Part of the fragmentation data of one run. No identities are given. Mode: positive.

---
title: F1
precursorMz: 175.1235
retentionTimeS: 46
masses: [94.041, 104.048, 124.999, 130.063, 132.072, 135.092, 136.099, 138.954, 147.092, 148.121, 149.108, 158.971, 161.112, 175.121]
heights: [396, 607, 446, 999, 760, 864, 351, 603, 432, 450, 720, 513, 391, 554]

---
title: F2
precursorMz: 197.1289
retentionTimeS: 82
masses: [106.993, 120.955, 121.069, 122.953, 138.963, 140.909, 156.971, 158.971, 162.060, 174.980, 175.974, 176.981, 180.102, 192.984]
heights: [126, 275, 173, 129, 388, 123, 666, 227, 164, 999, 143, 265, 123, 212]

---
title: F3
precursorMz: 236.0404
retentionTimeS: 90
masses: [104.008, 116.049, 144.045, 145.054, 149.102, 152.111, 162.053, 163.121, 190.144, 198.931, 216.941, 218.014, 227.022, 234.145]
heights: [368, 353, 819, 357, 345, 364, 999, 662, 407, 600, 529, 404, 325, 321]

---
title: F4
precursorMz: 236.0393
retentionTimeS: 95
masses: [92.053, 116.051, 134.060, 144.045, 148.036, 162.055, 163.059, 190.016, 190.148, 202.019, 210.044, 220.028, 224.022, 234.010]
heights: [137, 200, 125, 521, 140, 999, 179, 117, 122, 207, 142, 117, 193, 166]

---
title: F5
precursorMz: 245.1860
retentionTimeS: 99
masses: [116.049, 134.061, 144.045, 162.056, 163.058, 192.033, 202.019, 206.012, 208.029, 210.044, 220.028, 224.024, 236.022, 238.039]
heights: [139, 134, 161, 999, 100, 158, 162, 118, 102, 138, 214, 139, 119, 156]

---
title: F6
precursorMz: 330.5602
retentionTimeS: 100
masses: [144.046, 162.055, 163.058, 202.018, 206.013, 220.028, 224.025, 236.025, 238.039, 246.010, 254.035, 256.048, 264.017, 282.028]
heights: [124, 999, 105, 197, 148, 142, 100, 99, 225, 134, 84, 90, 302, 389]

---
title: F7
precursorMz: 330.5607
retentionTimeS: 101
masses: [144.045, 162.055, 163.058, 190.048, 192.033, 202.016, 218.011, 224.023, 238.040, 246.009, 254.031, 256.049, 264.018, 282.028]
heights: [253, 999, 161, 192, 148, 369, 217, 220, 228, 326, 151, 200, 365, 702]

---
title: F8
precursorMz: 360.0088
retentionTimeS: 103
masses: [121.028, 148.109, 150.093, 162.057, 182.120, 186.113, 200.128, 212.094, 218.014, 218.144, 264.022, 277.148, 313.204, 326.179]
heights: [86, 82, 78, 91, 79, 216, 999, 123, 80, 96, 142, 81, 80, 108]

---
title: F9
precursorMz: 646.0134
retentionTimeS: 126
masses: [87.099, 146.081, 171.114, 233.152, 293.074, 350.137, 410.358, 453.464, 474.029, 508.336, 511.685, 550.716, 603.023, 644.008]
heights: [118, 103, 96, 99, 107, 142, 103, 100, 111, 99, 100, 110, 117, 999]

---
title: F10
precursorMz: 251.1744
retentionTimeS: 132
masses: [133.081, 147.091, 148.099, 149.106, 151.123, 152.124, 152.947, 161.110, 198.930, 216.939, 234.951, 235.953, 249.159, 251.172]
heights: [71, 82, 140, 86, 175, 85, 74, 86, 369, 409, 999, 76, 318, 191]

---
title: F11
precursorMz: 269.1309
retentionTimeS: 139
masses: [94.068, 133.030, 135.094, 136.075, 137.107, 144.105, 147.100, 152.120, 160.075, 177.139, 190.081, 237.102, 267.170, 269.131]
heights: [141, 453, 165, 315, 999, 136, 143, 150, 193, 132, 189, 132, 140, 320]

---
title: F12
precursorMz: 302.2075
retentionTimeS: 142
masses: [130.062, 143.116, 162.054, 181.080, 182.091, 195.092, 196.097, 206.085, 207.090, 216.164, 224.094, 226.099, 267.109, 285.123]
heights: [124, 159, 107, 104, 102, 999, 186, 108, 164, 110, 222, 106, 126, 435]

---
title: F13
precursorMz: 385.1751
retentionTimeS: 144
masses: [195.092, 211.084, 223.087, 224.095, 225.103, 285.124, 295.142, 296.147, 307.144, 308.146, 323.139, 324.147, 325.152, 385.175]
heights: [121, 206, 62, 170, 118, 177, 133, 101, 286, 61, 196, 859, 172, 999]

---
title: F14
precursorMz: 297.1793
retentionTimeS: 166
masses: [110.071, 116.071, 130.067, 131.059, 137.061, 145.028, 149.062, 159.093, 160.077, 175.094, 202.069, 236.158, 246.091, 297.180]
heights: [372, 262, 339, 271, 326, 339, 288, 339, 385, 394, 271, 264, 251, 999]

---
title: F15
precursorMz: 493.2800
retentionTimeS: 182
masses: [110.072, 116.070, 130.085, 136.036, 155.118, 186.114, 214.195, 221.167, 229.199, 251.072, 265.087, 419.191, 450.239, 493.278]
heights: [302, 423, 334, 293, 498, 438, 367, 348, 330, 391, 776, 409, 290, 999]

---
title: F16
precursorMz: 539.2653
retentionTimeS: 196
masses: [116.072, 130.089, 144.062, 164.110, 199.179, 206.092, 206.117, 213.122, 215.140, 289.156, 294.150, 430.231, 481.259, 539.265]
heights: [175, 127, 124, 134, 164, 103, 120, 123, 113, 120, 121, 105, 282, 999]

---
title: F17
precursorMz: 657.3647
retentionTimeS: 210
masses: [120.080, 153.107, 169.098, 183.073, 189.088, 197.126, 213.123, 227.100, 229.158, 246.111, 249.127, 277.162, 449.205, 657.366]
heights: [33, 28, 36, 27, 29, 26, 26, 36, 29, 26, 32, 34, 31, 999]

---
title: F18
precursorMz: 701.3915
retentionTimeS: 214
masses: [116.071, 120.083, 129.104, 130.087, 136.077, 180.101, 185.075, 213.122, 227.112, 308.211, 325.192, 373.163, 531.255, 701.390]
heights: [27, 18, 17, 28, 18, 20, 14, 16, 15, 16, 14, 14, 14, 999]

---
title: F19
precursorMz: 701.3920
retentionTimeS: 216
masses: [86.098, 110.072, 129.104, 180.103, 199.111, 200.134, 205.043, 213.124, 223.148, 255.141, 259.103, 468.092, 644.010, 701.389]
heights: [198, 189, 181, 168, 161, 228, 175, 242, 211, 219, 185, 164, 194, 999]

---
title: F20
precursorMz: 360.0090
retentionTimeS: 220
masses: [110.069, 112.118, 116.070, 130.063, 136.115, 148.077, 156.142, 169.072, 180.103, 205.125, 264.101, 271.088, 319.097, 358.213]
heights: [238, 263, 309, 211, 278, 999, 390, 195, 201, 234, 247, 222, 247, 270]

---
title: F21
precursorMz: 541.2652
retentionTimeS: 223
masses: [122.061, 126.055, 138.056, 144.103, 166.050, 233.128, 251.139, 252.142, 273.123, 279.134, 398.207, 416.217, 444.210, 541.263]
heights: [77, 116, 111, 292, 578, 99, 999, 230, 132, 108, 48, 64, 72, 696]

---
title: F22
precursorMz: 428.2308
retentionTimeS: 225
masses: [84.079, 107.050, 108.088, 120.080, 133.103, 148.113, 163.089, 164.108, 172.093, 180.106, 181.135, 226.067, 336.221, 428.229]
heights: [221, 209, 259, 233, 247, 280, 203, 339, 205, 228, 248, 203, 221, 999]

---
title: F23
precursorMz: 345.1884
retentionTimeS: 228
masses: [120.083, 215.124, 273.167, 274.170, 345.188]
heights: [31, 49, 999, 122, 688]

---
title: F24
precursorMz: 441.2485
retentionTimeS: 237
masses: [116.066, 120.080, 137.060, 145.030, 159.089, 163.087, 164.098, 177.054, 181.098, 206.117, 214.048, 248.175, 250.142, 441.243]
heights: [190, 441, 284, 581, 195, 946, 225, 636, 999, 208, 185, 578, 271, 236]

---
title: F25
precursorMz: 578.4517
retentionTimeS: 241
masses: [114.090, 116.073, 120.081, 166.083, 169.043, 177.054, 180.101, 200.144, 206.119, 216.127, 394.316, 448.338, 560.438, 578.450]
heights: [106, 227, 183, 128, 106, 110, 166, 125, 102, 113, 102, 179, 216, 999]

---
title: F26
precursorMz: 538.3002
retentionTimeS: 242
masses: [163.087, 164.089, 181.098, 182.100, 248.176, 249.179, 250.180, 276.170, 277.172, 394.310, 448.344, 519.419, 520.417, 536.441]
heights: [356, 50, 309, 35, 999, 151, 38, 292, 52, 34, 53, 113, 54, 294]

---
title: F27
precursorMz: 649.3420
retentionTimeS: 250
masses: [116.069, 120.078, 166.087, 186.130, 263.138, 272.157, 279.138, 280.119, 281.119, 337.105, 358.226, 393.202, 421.198, 647.346]
heights: [354, 460, 348, 265, 329, 309, 276, 999, 354, 318, 329, 477, 336, 352]

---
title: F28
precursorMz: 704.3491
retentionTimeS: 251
masses: [180.101, 263.139, 283.130, 301.139, 311.126, 328.152, 329.140, 396.213, 414.223, 415.225, 424.208, 442.215, 443.221, 589.285]
heights: [262, 489, 419, 295, 226, 374, 240, 781, 999, 314, 245, 500, 258, 326]

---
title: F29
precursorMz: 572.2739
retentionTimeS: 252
masses: [110.072, 115.022, 116.071, 132.108, 166.160, 180.101, 184.073, 206.120, 313.215, 344.170, 373.265, 491.228, 491.307, 572.271]
heights: [37, 41, 56, 37, 41, 46, 38, 44, 42, 39, 40, 38, 44, 999]

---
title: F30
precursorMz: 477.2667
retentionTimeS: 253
masses: [107.053, 116.068, 120.080, 133.103, 170.156, 333.171, 351.185, 352.186, 369.193, 370.199, 387.207, 405.243, 474.240, 477.268]
heights: [182, 201, 213, 199, 179, 249, 356, 282, 704, 204, 209, 593, 271, 999]

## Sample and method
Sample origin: Mus musculus
Mass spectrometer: maXis
Study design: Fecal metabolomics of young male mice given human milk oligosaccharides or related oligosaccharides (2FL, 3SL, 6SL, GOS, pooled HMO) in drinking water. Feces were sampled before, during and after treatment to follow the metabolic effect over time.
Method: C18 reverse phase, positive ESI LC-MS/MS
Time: day of treatment: d5
Treatment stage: Treatment
Material: feces
Treatment: HMO in drinking water
Keywords: Metabolomics
